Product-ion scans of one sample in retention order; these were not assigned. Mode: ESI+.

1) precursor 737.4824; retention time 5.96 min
peak_mz: [561.449, 737.482, 562.452, 563.460, 226.951]
rel: [100.0, 29.2, 29.0, 5.1, 4.2]

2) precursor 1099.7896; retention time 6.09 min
peak_mz: [553.391, 554.393, 313.181, 555.390, 569.381, 314.183]
rel: [100.0, 29.0, 28.0, 6.3, 4.3, 4.1]

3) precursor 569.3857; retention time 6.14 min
peak_mz: [569.386, 226.950, 158.955, 323.269]
rel: [100.0, 5.2, 3.0, 1.6]

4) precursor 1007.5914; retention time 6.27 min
peak_mz: [939.600, 940.605, 941.605, 657.346, 777.549, 685.376]
rel: [100.0, 49.4, 15.5, 8.8, 6.4, 5.9]

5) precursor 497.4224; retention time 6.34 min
peak_mz: [366.372, 497.422, 491.423, 367.374, 226.950, 492.427, 158.955, 368.373, 338.348]
rel: [100.0, 75.5, 20.8, 17.5, 14.7, 11.4, 8.4, 6.9, 5.7]

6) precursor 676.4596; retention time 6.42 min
peak_mz: [676.454, 420.216, 421.218, 422.209, 416.239, 398.235]
rel: [100.0, 96.8, 25.2, 9.2, 5.0, 4.0]

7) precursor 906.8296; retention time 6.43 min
peak_mz: [702.469, 703.474, 226.947, 420.217, 362.925, 430.915, 446.227, 704.471, 421.221, 770.468, 771.463, 874.078, 447.233, 498.909]
rel: [100.0, 32.0, 21.2, 19.8, 15.3, 15.0, 12.1, 10.5, 8.5, 6.8, 5.3, 5.2, 4.9, 4.5]

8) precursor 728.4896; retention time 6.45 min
peak_mz: [446.232, 728.487, 447.234, 661.462, 448.233]
rel: [100.0, 91.4, 25.9, 6.1, 4.0]

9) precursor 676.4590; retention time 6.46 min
peak_mz: [420.215, 676.455, 421.216, 422.212]
rel: [100.0, 75.4, 19.0, 4.4]

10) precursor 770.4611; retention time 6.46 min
peak_mz: [702.471, 420.214, 703.474, 446.229, 226.947, 362.928, 704.472, 590.487, 421.223, 591.486, 447.229, 767.502, 294.933, 589.481]
rel: [100.0, 61.4, 52.4, 34.7, 23.9, 18.3, 13.3, 10.7, 10.3, 8.1, 7.9, 6.5, 6.1, 5.6]

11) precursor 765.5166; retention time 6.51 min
peak_mz: [589.481, 765.511, 590.482, 591.488]
rel: [100.0, 43.4, 40.2, 7.9]

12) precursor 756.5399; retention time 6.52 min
peak_mz: [756.537, 584.390, 320.151, 472.267, 585.398, 696.515, 644.421, 501.316, 274.145, 697.520, 256.131, 228.135, 645.418, 532.292]
rel: [100.0, 16.8, 11.5, 9.4, 9.4, 7.9, 7.7, 5.8, 5.5, 5.2, 4.9, 4.8, 4.4, 4.1]

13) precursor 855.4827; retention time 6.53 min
peak_mz: [787.494, 788.497, 531.255, 533.274, 789.508, 532.256, 301.209]
rel: [100.0, 41.7, 26.7, 13.7, 9.4, 7.8, 4.2]

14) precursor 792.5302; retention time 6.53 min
peak_mz: [615.495, 616.500, 792.531, 788.497, 728.487, 789.501, 446.230, 532.256, 617.502, 729.483, 533.265, 531.248, 790.513, 787.486]
rel: [100.0, 39.2, 30.9, 19.3, 16.0, 12.4, 11.6, 8.9, 8.8, 6.1, 5.8, 4.5, 4.4, 4.4]

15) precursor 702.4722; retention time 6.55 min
peak_mz: [702.473, 420.216, 446.232, 226.949, 421.223, 362.922, 447.231, 698.988, 294.940, 448.234, 699.496, 430.923, 424.252]
rel: [100.0, 66.7, 31.0, 22.6, 17.3, 13.3, 12.7, 10.2, 6.5, 6.3, 6.1, 6.0, 5.2]

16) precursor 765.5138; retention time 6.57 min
peak_mz: [589.482, 590.486, 765.512, 591.490, 702.472, 226.943, 763.529]
rel: [100.0, 47.7, 39.6, 11.1, 7.2, 5.1, 5.0]

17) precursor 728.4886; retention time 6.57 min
peak_mz: [446.230, 728.488, 447.233, 448.222]
rel: [100.0, 78.0, 25.3, 4.0]

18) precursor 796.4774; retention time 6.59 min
peak_mz: [728.486, 446.233, 729.491, 730.489, 447.237, 616.501, 448.230, 793.541, 792.525, 226.943]
rel: [100.0, 86.4, 54.7, 17.4, 14.8, 13.1, 11.2, 6.2, 5.8, 4.9]

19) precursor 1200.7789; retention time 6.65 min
peak_mz: [1200.779, 728.490, 921.587, 922.576, 1197.770, 899.605, 1198.756]
rel: [100.0, 1.7, 1.5, 1.2, 1.2, 1.1, 0.8]

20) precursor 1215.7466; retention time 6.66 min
peak_mz: [1215.748, 670.503]
rel: [100.0, 4.8]

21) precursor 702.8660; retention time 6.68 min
peak_mz: [420.212, 226.948, 446.235, 362.927, 421.217, 447.231, 430.912]
rel: [100.0, 66.5, 25.0, 23.8, 22.8, 17.4, 16.8]

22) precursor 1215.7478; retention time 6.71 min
peak_mz: [1215.748, 430.914, 362.936, 566.891]
rel: [100.0, 3.4, 2.4, 2.3]

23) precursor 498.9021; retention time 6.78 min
peak_mz: [366.375, 226.947, 367.381, 491.422, 492.426, 158.952]
rel: [100.0, 22.8, 19.9, 16.6, 8.3, 5.1]

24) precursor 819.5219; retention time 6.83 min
peak_mz: [751.533, 752.539, 753.541, 495.290, 497.306, 496.298]
rel: [100.0, 51.9, 14.4, 12.8, 9.9, 4.3]

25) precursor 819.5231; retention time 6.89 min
peak_mz: [751.532, 752.537, 495.288, 753.542, 497.308, 496.300]
rel: [100.0, 50.2, 15.5, 12.8, 9.7, 5.6]

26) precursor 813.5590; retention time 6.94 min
peak_mz: [813.555, 226.946, 430.914]
rel: [100.0, 2.4, 1.7]

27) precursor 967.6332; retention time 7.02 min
peak_mz: [967.633, 685.376, 523.323, 805.582, 686.380, 806.581, 524.329, 687.387, 807.585, 339.294, 405.137]
rel: [100.0, 22.8, 8.9, 8.3, 6.6, 4.8, 2.3, 1.9, 1.3, 1.1, 0.9]

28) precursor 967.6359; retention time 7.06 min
peak_mz: [967.634, 685.378, 805.580, 686.380, 523.326, 806.584, 524.326, 687.383, 347.097, 405.137, 339.290]
rel: [100.0, 21.7, 9.3, 8.4, 7.0, 3.4, 1.7, 1.6, 1.6, 1.4, 1.4]

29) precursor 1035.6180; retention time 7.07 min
peak_mz: [967.633, 968.640, 685.377, 969.638, 686.379, 805.579]
rel: [100.0, 57.0, 18.4, 15.6, 4.8, 4.1]

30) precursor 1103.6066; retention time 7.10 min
peak_mz: [967.632, 968.639, 969.637, 685.380]
rel: [100.0, 54.3, 16.1, 8.5]

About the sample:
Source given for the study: Actinobacterial Strains
Acquired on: Bruker micrOTOF-QIII
Preparation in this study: Bacterial strain extracts analysed by LC-MS on a Bruker micrOTOF-QIII.
Run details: strain: CNT356; method: Bruker micrOTOF-QIII; material: Sediment
Project: Extracts and Metadata of 1000 Marine Actinobacterial Strains
